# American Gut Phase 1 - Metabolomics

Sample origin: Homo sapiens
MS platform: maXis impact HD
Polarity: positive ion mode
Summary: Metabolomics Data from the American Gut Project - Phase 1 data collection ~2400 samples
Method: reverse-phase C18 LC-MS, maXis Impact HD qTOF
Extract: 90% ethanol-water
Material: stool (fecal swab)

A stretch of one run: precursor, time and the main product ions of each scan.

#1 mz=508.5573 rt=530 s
84.085 = 50;
123.119 = 44;
133.084 = 46;
139.112 = 48;
169.104 = 48;
211.110 = 54;
227.199 = 77;
235.747 = 33;
241.258 = 48;
254.250 = 48;
256.259 = 46;
256.279 = 87;
272.980 = 48;
282.281 = 42;
284.297 = 100;
299.309 = 42;
351.284 = 38;
356.771 = 56;
381.125 = 40;
409.376 = 42;
419.279 = 42;
504.239 = 67

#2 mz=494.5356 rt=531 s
87.043 = 9;
98.984 = 100;
116.994 = 8;
127.078 = 10;
149.137 = 11;
157.100 = 10;
173.130 = 13;
173.999 = 10;
175.147 = 10;
203.124 = 11;
265.252 = 12;
267.138 = 10;
267.180 = 10;
268.171 = 8;
274.799 = 11;
435.348 = 13;
465.378 = 14;
474.457 = 10;
491.414 = 9;
492.557 = 13

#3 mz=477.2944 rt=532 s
80.973 = 4;
95.082 = 5;
98.984 = 100;
100.992 = 5;
248.851 = 3;
253.042 = 15;
254.041 = 3;
267.168 = 7;
269.177 = 3;
285.179 = 4;
293.079 = 6;
365.158 = 26;
367.175 = 3;
419.223 = 6;
421.235 = 10;
422.232 = 6;
429.240 = 4;
435.364 = 22;
436.369 = 3;
436.410 = 4;
437.369 = 3;
474.356 = 3

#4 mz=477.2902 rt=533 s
93.073 = 3;
98.985 = 100;
116.992 = 13;
117.089 = 5;
147.115 = 10;
190.933 = 4;
193.089 = 3;
195.025 = 4;
253.039 = 7;
267.172 = 19;
268.182 = 8;
269.179 = 4;
311.295 = 5;
365.136 = 8;
365.166 = 4;
419.229 = 3;
421.229 = 7;
423.281 = 4;
431.341 = 4;
435.359 = 21;
474.432 = 4;
477.285 = 7

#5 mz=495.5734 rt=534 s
98.984 = 100;
133.085 = 8;
163.155 = 8;
171.137 = 5;
176.160 = 9;
177.078 = 5;
255.238 = 7;
267.172 = 9;
291.201 = 6;
313.181 = 5;
344.185 = 6;
401.134 = 6;
433.345 = 5;
435.264 = 5;
435.356 = 16;
440.326 = 6;
451.378 = 8;
452.039 = 5;
454.531 = 5;
492.488 = 6;
493.499 = 7;
495.572 = 90

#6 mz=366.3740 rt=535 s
93.067 = 7;
95.087 = 19;
107.079 = 8;
115.115 = 13;
123.116 = 8;
125.096 = 8;
125.130 = 6;
135.120 = 10;
144.139 = 16;
153.126 = 11;
183.061 = 7;
184.168 = 17;
233.184 = 11;
241.237 = 9;
245.172 = 7;
284.296 = 7;
289.247 = 7;
297.287 = 7;
336.891 = 6;
350.123 = 6;
350.341 = 25;
366.377 = 100

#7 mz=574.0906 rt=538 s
77.065 = 11;
81.031 = 27;
87.043 = 20;
101.098 = 9;
115.070 = 10;
117.093 = 100;
175.133 = 79;
185.126 = 12;
186.129 = 15;
200.121 = 18;
204.161 = 21;
208.083 = 9;
209.931 = 9;
233.173 = 26;
244.167 = 12;
273.189 = 24;
331.230 = 11;
360.257 = 16;
407.292 = 13;
545.367 = 11;
552.823 = 12;
571.443 = 20

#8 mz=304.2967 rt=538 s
80.048 = 6;
163.905 = 5;
304.300 = 100

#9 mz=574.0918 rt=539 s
81.031 = 17;
99.079 = 10;
117.091 = 100;
118.094 = 8;
157.105 = 10;
175.133 = 34;
186.122 = 20;
195.154 = 8;
201.806 = 7;
215.145 = 6;
227.205 = 8;
233.174 = 24;
244.164 = 9;
255.157 = 7;
273.186 = 19;
291.225 = 7;
321.721 = 7;
323.250 = 8;
389.249 = 7;
447.281 = 6;
571.428 = 7;
572.021 = 7

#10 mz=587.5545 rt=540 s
87.043 = 20;
88.051 = 6;
117.090 = 17;
137.107 = 7;
146.107 = 8;
166.119 = 5;
175.141 = 10;
227.205 = 9;
227.810 = 6;
243.945 = 7;
246.924 = 6;
257.175 = 6;
291.225 = 6;
303.823 = 6;
312.298 = 6;
319.137 = 10;
487.328 = 6;
558.021 = 9;
571.000 = 7;
585.397 = 12;
585.475 = 8;
587.552 = 100

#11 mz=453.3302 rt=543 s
89.056 = 6;
98.984 = 27;
117.088 = 6;
142.166 = 10;
147.100 = 8;
158.129 = 10;
161.118 = 6;
171.130 = 6;
187.036 = 48;
196.127 = 7;
205.048 = 10;
221.142 = 7;
255.132 = 10;
290.833 = 8;
425.841 = 6;
440.345 = 6;
451.223 = 7;
453.333 = 100

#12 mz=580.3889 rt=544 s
81.032 = 25;
85.103 = 13;
87.044 = 21;
117.092 = 22;
175.135 = 16;
186.123 = 21;
227.204 = 15;
243.084 = 26;
265.162 = 11;
280.264 = 17;
281.130 = 11;
283.285 = 13;
296.259 = 16;
300.314 = 11;
310.323 = 20;
313.191 = 11;
324.288 = 17;
380.246 = 15;
505.337 = 12;
577.387 = 11;
577.914 = 22;
580.384 = 100

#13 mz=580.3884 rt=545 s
81.030 = 21;
101.103 = 11;
117.093 = 30;
119.088 = 11;
146.056 = 11;
157.100 = 12;
159.083 = 13;
227.200 = 19;
233.179 = 16;
247.835 = 22;
255.231 = 16;
280.263 = 10;
282.276 = 25;
283.285 = 31;
324.292 = 13;
325.270 = 12;
476.230 = 15;
545.369 = 13;
572.906 = 12;
577.353 = 15;
578.418 = 20;
580.388 = 100

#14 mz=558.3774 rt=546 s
87.046 = 21;
88.051 = 8;
95.085 = 8;
117.090 = 7;
124.088 = 100;
126.078 = 9;
188.901 = 8;
189.051 = 7;
199.164 = 9;
203.129 = 10;
227.202 = 14;
234.178 = 6;
243.217 = 7;
252.907 = 7;
261.079 = 7;
301.211 = 12;
314.260 = 10;
348.342 = 7;
465.255 = 7;
504.342 = 7;
556.355 = 16;
558.382 = 78

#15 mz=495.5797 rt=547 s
85.103 = 7;
87.042 = 6;
98.985 = 100;
117.001 = 5;
121.102 = 6;
128.110 = 6;
157.120 = 6;
175.148 = 6;
223.122 = 7;
242.240 = 6;
242.282 = 6;
267.168 = 10;
327.246 = 5;
435.332 = 6;
435.367 = 20;
436.365 = 9;
453.274 = 10;
453.327 = 13;
457.336 = 10;
464.443 = 5;
493.284 = 5;
493.546 = 7

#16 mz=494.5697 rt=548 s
98.984 = 29;
109.101 = 2;
116.992 = 2;
117.093 = 2;
158.963 = 2;
171.012 = 2;
187.041 = 8;
205.132 = 4;
242.286 = 3;
250.262 = 3;
255.240 = 2;
267.174 = 8;
272.267 = 2;
281.120 = 3;
283.252 = 2;
312.938 = 3;
434.287 = 2;
435.359 = 5;
436.378 = 3;
453.332 = 7;
454.333 = 3;
494.568 = 100

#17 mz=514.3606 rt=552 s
98.980 = 47;
117.092 = 43;
147.085 = 83;
157.031 = 72;
163.150 = 57;
228.235 = 42;
239.150 = 49;
256.266 = 49;
257.262 = 58;
267.175 = 81;
268.167 = 66;
311.229 = 66;
313.952 = 47;
328.273 = 47;
342.266 = 51;
367.352 = 77;
419.246 = 49;
422.739 = 45;
469.323 = 55;
491.652 = 100;
511.390 = 51;
512.510 = 89

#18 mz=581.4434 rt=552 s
81.030 = 9;
81.071 = 6;
83.084 = 7;
95.085 = 6;
99.082 = 6;
101.057 = 5;
127.077 = 5;
177.164 = 7;
198.911 = 6;
211.213 = 7;
219.163 = 5;
226.883 = 6;
228.207 = 5;
282.284 = 19;
311.312 = 7;
322.249 = 7;
331.063 = 6;
503.255 = 6;
535.544 = 6;
579.250 = 17;
579.365 = 6;
581.438 = 100

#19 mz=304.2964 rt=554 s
80.052 = 7;
162.906 = 3;
163.112 = 6;
188.129 = 3;
235.170 = 3;
259.079 = 3;
259.137 = 4;
304.299 = 100

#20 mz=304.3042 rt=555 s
80.051 = 13;
85.033 = 3;
275.107 = 2;
289.089 = 3;
302.306 = 3;
304.301 = 100

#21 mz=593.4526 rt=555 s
81.033 = 16;
87.047 = 10;
99.079 = 9;
101.061 = 7;
115.075 = 13;
117.090 = 100;
118.091 = 12;
175.135 = 23;
215.148 = 33;
233.175 = 52;
234.177 = 9;
244.165 = 17;
264.187 = 9;
273.191 = 17;
282.268 = 8;
291.215 = 12;
302.210 = 13;
302.706 = 17;
310.311 = 21;
311.300 = 14;
349.262 = 10;
389.244 = 10

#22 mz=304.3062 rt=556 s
80.054 = 84;
114.062 = 81;
127.114 = 69;
165.088 = 81;
216.874 = 100;
262.837 = 75;
284.297 = 72

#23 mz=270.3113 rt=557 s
85.102 = 95;
252.987 = 100

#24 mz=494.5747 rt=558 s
89.054 = 2;
98.984 = 20;
116.992 = 3;
139.049 = 2;
147.100 = 2;
220.191 = 2;
239.147 = 1;
242.279 = 2;
267.170 = 4;
289.113 = 2;
311.192 = 2;
325.098 = 1;
428.430 = 2;
435.368 = 8;
436.367 = 2;
437.371 = 2;
453.331 = 2;
457.347 = 3;
478.488 = 1;
492.298 = 2;
492.548 = 3;
494.568 = 100

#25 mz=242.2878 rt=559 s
80.049 = 20;
85.101 = 100;
93.973 = 21;
121.099 = 17;
179.101 = 31;
183.115 = 20

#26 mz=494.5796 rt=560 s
87.041 = 8;
95.086 = 9;
98.984 = 100;
121.100 = 9;
124.086 = 7;
157.128 = 11;
161.031 = 10;
175.133 = 9;
205.122 = 12;
255.235 = 9;
267.175 = 26;
269.300 = 10;
301.221 = 9;
426.797 = 13;
435.364 = 20;
436.362 = 9;
450.462 = 8;
453.333 = 14;
474.475 = 9;
489.798 = 8;
491.530 = 12;
492.544 = 16

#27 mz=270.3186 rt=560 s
85.101 = 17;
146.079 = 7;
148.103 = 5;
189.124 = 9;
251.193 = 7;
253.098 = 9;
270.317 = 100

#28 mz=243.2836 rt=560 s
85.102 = 100;
99.120 = 14;
111.116 = 20;
132.072 = 22;
183.102 = 13

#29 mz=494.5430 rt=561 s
80.974 = 5;
89.061 = 7;
98.984 = 100;
115.071 = 7;
157.115 = 6;
191.181 = 6;
215.129 = 5;
246.809 = 6;
247.245 = 6;
264.273 = 7;
267.173 = 21;
281.820 = 6;
302.826 = 6;
383.102 = 6;
435.360 = 20;
450.779 = 6;
454.330 = 7;
465.430 = 5;
471.974 = 6;
474.433 = 6;
491.331 = 6;
492.556 = 9

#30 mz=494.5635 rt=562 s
86.068 = 3;
98.985 = 22;
102.064 = 3;
133.086 = 4;
141.127 = 2;
157.103 = 4;
175.150 = 4;
199.166 = 2;
203.092 = 2;
212.203 = 3;
243.290 = 3;
267.162 = 3;
283.183 = 3;
295.190 = 2;
371.824 = 2;
373.361 = 2;
412.796 = 2;
435.281 = 2;
435.354 = 8;
453.349 = 3;
492.549 = 6;
494.567 = 100

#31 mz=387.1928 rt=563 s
80.951 = 15;
114.093 = 13;
149.093 = 14;
189.169 = 10;
205.152 = 17;
265.296 = 11;
280.900 = 12;
304.313 = 11;
339.344 = 17;
341.189 = 9;
367.329 = 14;
384.275 = 13;
385.259 = 100;
385.349 = 27

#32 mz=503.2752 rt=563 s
137.107 = 32;
147.068 = 42;
175.114 = 44;
195.117 = 32;
239.115 = 36;
250.093 = 23;
319.215 = 22;
341.198 = 29;
399.237 = 51;
412.274 = 29;
429.219 = 36;
439.188 = 22;
445.311 = 27;
447.253 = 22;
457.284 = 100;
458.277 = 49;
501.310 = 92;
501.369 = 87;
501.496 = 37

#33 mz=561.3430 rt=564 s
124.088 = 67;
189.075 = 8;
189.123 = 8;
281.293 = 20;
282.069 = 10;
282.280 = 59;
283.259 = 7;
291.152 = 8;
309.329 = 32;
310.311 = 100;
311.311 = 10;
327.337 = 12;
403.191 = 7;
411.284 = 11;
457.272 = 11;
479.788 = 8;
510.567 = 7;
515.315 = 11;
515.355 = 8;
521.697 = 10;
559.378 = 99;
559.527 = 12

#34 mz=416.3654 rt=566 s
80.949 = 6;
119.086 = 8;
120.088 = 5;
135.080 = 6;
147.118 = 5;
150.068 = 17;
151.075 = 41;
156.073 = 4;
161.055 = 5;
165.088 = 3;
167.098 = 3;
173.100 = 4;
176.085 = 5;
177.089 = 5;
187.146 = 4;
191.110 = 6;
192.112 = 3;
205.123 = 6;
206.132 = 8;
344.965 = 5;
346.276 = 4;
416.368 = 100

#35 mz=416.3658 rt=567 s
97.103 = 4;
109.104 = 12;
117.083 = 4;
119.085 = 10;
123.080 = 3;
135.120 = 6;
139.075 = 3;
150.067 = 15;
151.076 = 66;
152.083 = 10;
176.089 = 6;
177.088 = 8;
191.098 = 5;
192.115 = 4;
193.113 = 5;
201.167 = 5;
206.127 = 4;
219.140 = 9;
294.152 = 4;
334.284 = 4;
397.350 = 5;
416.366 = 100

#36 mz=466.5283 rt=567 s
97.098 = 3;
149.115 = 2;
155.042 = 2;
175.125 = 2;
175.149 = 2;
177.109 = 2;
195.140 = 2;
202.776 = 2;
225.046 = 3;
239.137 = 2;
242.285 = 3;
243.294 = 2;
264.125 = 2;
301.053 = 2;
325.279 = 2;
340.341 = 3;
356.188 = 2;
431.301 = 2;
446.116 = 2;
463.306 = 2;
464.467 = 2;
466.533 = 100

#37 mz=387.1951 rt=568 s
109.065 = 12;
145.100 = 9;
211.142 = 8;
220.865 = 7;
266.998 = 5;
339.341 = 11;
345.811 = 7;
351.204 = 7;
353.370 = 8;
362.830 = 7;
368.301 = 11;
369.985 = 5;
385.253 = 37;
385.288 = 40;
387.197 = 100

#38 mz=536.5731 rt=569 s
89.062 = 7;
105.142 = 9;
200.906 = 7;
217.053 = 10;
225.041 = 7;
227.186 = 11;
263.170 = 8;
264.262 = 9;
278.986 = 7;
280.847 = 9;
281.294 = 16;
282.280 = 100;
283.279 = 30;
284.297 = 8;
285.012 = 8;
299.314 = 11;
311.302 = 9;
493.467 = 9;
533.397 = 7;
534.501 = 10;
534.564 = 23;
536.573 = 53

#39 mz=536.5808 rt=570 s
87.044 = 12;
187.100 = 6;
198.909 = 12;
214.889 = 6;
215.024 = 5;
227.020 = 6;
256.273 = 5;
281.294 = 13;
282.280 = 85;
283.281 = 25;
284.305 = 8;
285.305 = 6;
289.792 = 5;
299.307 = 29;
371.103 = 7;
371.169 = 6;
477.291 = 5;
489.799 = 5;
530.687 = 5;
533.211 = 5;
533.346 = 10;
536.576 = 100

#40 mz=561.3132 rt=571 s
81.069 = 7;
117.068 = 5;
124.086 = 46;
130.088 = 5;
175.133 = 6;
233.179 = 10;
263.159 = 5;
264.269 = 5;
279.242 = 7;
281.293 = 9;
282.282 = 47;
283.275 = 9;
310.314 = 68;
311.320 = 11;
327.338 = 5;
331.688 = 7;
457.262 = 8;
469.331 = 7;
516.341 = 5;
559.038 = 5;
559.383 = 100;
559.517 = 14

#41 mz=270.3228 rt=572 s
85.101 = 59;
161.026 = 57;
261.237 = 100

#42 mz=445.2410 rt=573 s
81.068 = 6;
92.058 = 5;
145.053 = 4;
189.098 = 7;
196.132 = 4;
348.047 = 5;
353.232 = 4;
359.018 = 7;
396.411 = 3;
399.210 = 4;
399.241 = 7;
442.882 = 6;
443.333 = 67;
445.244 = 100

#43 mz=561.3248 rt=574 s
124.092 = 9;
255.238 = 5;
281.290 = 4;
282.280 = 29;
283.284 = 3;
297.231 = 3;
309.320 = 6;
310.307 = 32;
311.178 = 4;
399.232 = 5;
411.277 = 3;
457.283 = 3;
467.813 = 4;
498.986 = 3;
537.362 = 3;
557.464 = 4;
558.378 = 3;
559.381 = 100;
559.440 = 4;
559.515 = 8;
559.573 = 7;
561.325 = 72

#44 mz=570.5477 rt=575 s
157.110 = 12;
165.166 = 8;
169.119 = 8;
227.200 = 10;
266.285 = 16;
283.282 = 11;
284.285 = 13;
286.253 = 8;
296.955 = 10;
303.304 = 9;
310.286 = 14;
516.525 = 9;
534.522 = 10;
546.385 = 8;
550.513 = 12;
552.520 = 12;
553.529 = 19;
567.575 = 17;
567.854 = 9;
568.408 = 28;
568.562 = 33;
570.553 = 100

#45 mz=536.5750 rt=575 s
89.061 = 4;
135.078 = 4;
195.136 = 4;
198.907 = 4;
254.244 = 4;
271.311 = 4;
277.214 = 4;
281.297 = 15;
282.279 = 84;
283.286 = 5;
284.297 = 14;
285.018 = 6;
299.305 = 20;
300.302 = 7;
323.233 = 5;
432.338 = 5;
444.802 = 4;
477.317 = 4;
495.332 = 5;
533.375 = 10;
534.571 = 15;
536.582 = 100

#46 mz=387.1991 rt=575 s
97.104 = 3;
137.067 = 7;
147.118 = 6;
197.127 = 4;
237.157 = 7;
268.302 = 7;
276.070 = 5;
283.152 = 5;
284.156 = 4;
323.315 = 6;
325.184 = 4;
341.191 = 28;
344.109 = 6;
357.156 = 5;
385.257 = 24;
387.201 = 100

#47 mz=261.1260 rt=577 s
90.977 = 100;
128.065 = 83;
161.106 = 69;
244.172 = 72

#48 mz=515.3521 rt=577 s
84.045 = 5;
98.983 = 4;
103.074 = 5;
267.172 = 4;
275.109 = 3;
291.837 = 3;
354.820 = 4;
381.280 = 5;
447.470 = 4;
451.132 = 3;
469.359 = 6;
470.317 = 5;
487.370 = 5;
493.010 = 4;
496.388 = 4;
510.501 = 5;
512.478 = 4;
512.508 = 5;
513.354 = 4;
513.383 = 4;
513.507 = 4;
515.357 = 100

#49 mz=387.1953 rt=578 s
179.090 = 6;
187.140 = 6;
283.151 = 11;
296.183 = 7;
339.345 = 5;
341.194 = 15;
385.256 = 39;
385.289 = 19;
385.352 = 4;
387.200 = 100

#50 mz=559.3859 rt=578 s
81.031 = 6;
84.043 = 9;
87.043 = 12;
124.088 = 8;
125.082 = 5;
133.101 = 6;
225.182 = 8;
235.883 = 6;
283.255 = 5;
285.283 = 7;
291.158 = 6;
372.248 = 7;
411.286 = 5;
474.276 = 6;
494.793 = 8;
515.322 = 13;
516.332 = 7;
556.385 = 11;
556.524 = 8;
557.217 = 5;
557.361 = 11;
559.380 = 100

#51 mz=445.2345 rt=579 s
80.948 = 4;
84.043 = 4;
179.107 = 4;
256.163 = 3;
275.124 = 4;
358.740 = 5;
371.189 = 5;
389.324 = 4;
399.226 = 10;
428.362 = 5;
431.084 = 4;
440.215 = 3;
443.332 = 47;
443.710 = 4;
445.241 = 100

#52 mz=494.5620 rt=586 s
87.045 = 1;
98.983 = 10;
134.092 = 2;
158.964 = 2;
191.104 = 2;
242.277 = 4;
267.172 = 1;
286.994 = 2;
288.834 = 2;
309.128 = 1;
311.294 = 2;
315.818 = 2;
317.184 = 2;
322.184 = 1;
373.235 = 1;
433.047 = 2;
435.361 = 2;
437.232 = 2;
489.809 = 3;
491.302 = 2;
492.544 = 5;
494.568 = 100

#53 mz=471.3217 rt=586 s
84.047 = 45;
133.062 = 59;
150.996 = 39;
198.122 = 53;
302.825 = 31;
317.904 = 94;
327.217 = 33;
360.323 = 49;
370.100 = 39;
377.333 = 33;
413.399 = 37;
423.318 = 35;
425.291 = 84;
425.327 = 72;
466.045 = 35;
468.332 = 41;
468.423 = 45;
468.540 = 100;
468.792 = 61;
469.127 = 39;
469.200 = 69;
469.402 = 51

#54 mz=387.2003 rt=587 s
82.943 = 5;
238.256 = 4;
241.104 = 5;
248.170 = 7;
255.174 = 4;
283.153 = 7;
291.153 = 3;
316.309 = 7;
341.150 = 5;
341.186 = 16;
349.269 = 3;
385.261 = 22;
387.201 = 100

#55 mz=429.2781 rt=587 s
121.101 = 6;
139.154 = 11;
147.074 = 7;
151.077 = 8;
165.091 = 7;
167.079 = 9;
189.095 = 9;
190.905 = 8;
217.006 = 6;
233.159 = 5;
315.212 = 6;
380.898 = 11;
427.227 = 7;
427.305 = 100;
427.389 = 5

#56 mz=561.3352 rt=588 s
117.093 = 8;
124.089 = 26;
169.049 = 10;
282.228 = 7;
282.283 = 20;
299.312 = 6;
307.926 = 7;
309.330 = 6;
310.286 = 16;
310.312 = 15;
311.319 = 7;
331.155 = 6;
337.234 = 9;
363.249 = 8;
383.248 = 9;
515.318 = 18;
524.313 = 7;
558.376 = 7;
559.375 = 100;
559.442 = 6;
559.499 = 18;
559.534 = 13

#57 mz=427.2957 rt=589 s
153.965 = 61;
208.905 = 39;
221.119 = 52;
257.111 = 39;
258.107 = 50;
275.170 = 45;
279.105 = 41;
283.195 = 59;
331.064 = 70;
336.328 = 93;
338.242 = 41;
424.506 = 55;
425.481 = 100

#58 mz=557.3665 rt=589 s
87.044 = 79;
124.091 = 55;
134.074 = 55;
183.211 = 53;
203.131 = 100;
207.022 = 45;
245.222 = 43;
266.276 = 57;
268.987 = 34;
280.260 = 57;
283.263 = 45;
299.053 = 31;
469.331 = 72;
503.306 = 41;
515.295 = 36;
538.342 = 50;
539.301 = 36;
551.811 = 52;
552.368 = 33;
554.368 = 41;
555.379 = 72;
557.369 = 71

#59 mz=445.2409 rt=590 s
107.968 = 7;
124.088 = 4;
165.088 = 4;
276.147 = 3;
325.241 = 4;
341.199 = 4;
345.272 = 3;
353.238 = 3;
358.347 = 3;
368.304 = 4;
397.362 = 3;
399.195 = 4;
399.231 = 5;
400.238 = 4;
427.089 = 5;
427.370 = 6;
442.311 = 3;
443.049 = 4;
443.253 = 5;
443.294 = 35;
443.333 = 23;
445.243 = 100

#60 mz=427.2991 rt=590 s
133.090 = 7;
165.128 = 8;
187.180 = 12;
261.081 = 6;
294.018 = 10;
306.169 = 7;
362.943 = 5;
367.968 = 7;
385.170 = 6;
425.192 = 5;
427.301 = 100

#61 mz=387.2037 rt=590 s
317.300 = 4;
339.343 = 5;
341.195 = 5;
342.189 = 6;
368.275 = 11;
371.226 = 6;
385.220 = 5;
385.260 = 19;
387.201 = 100

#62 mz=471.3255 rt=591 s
191.027 = 62;
214.951 = 38;
221.143 = 27;
234.175 = 42;
239.150 = 26;
428.978 = 29;
443.316 = 30;
455.468 = 24;
468.350 = 26;
468.418 = 36;
468.547 = 100;
469.309 = 29

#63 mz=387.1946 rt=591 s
121.060 = 4;
140.046 = 6;
147.084 = 5;
184.072 = 5;
224.062 = 6;
224.997 = 7;
265.253 = 5;
297.333 = 4;
303.201 = 4;
339.340 = 3;
341.186 = 13;
342.191 = 8;
385.217 = 9;
385.263 = 39;
387.198 = 100
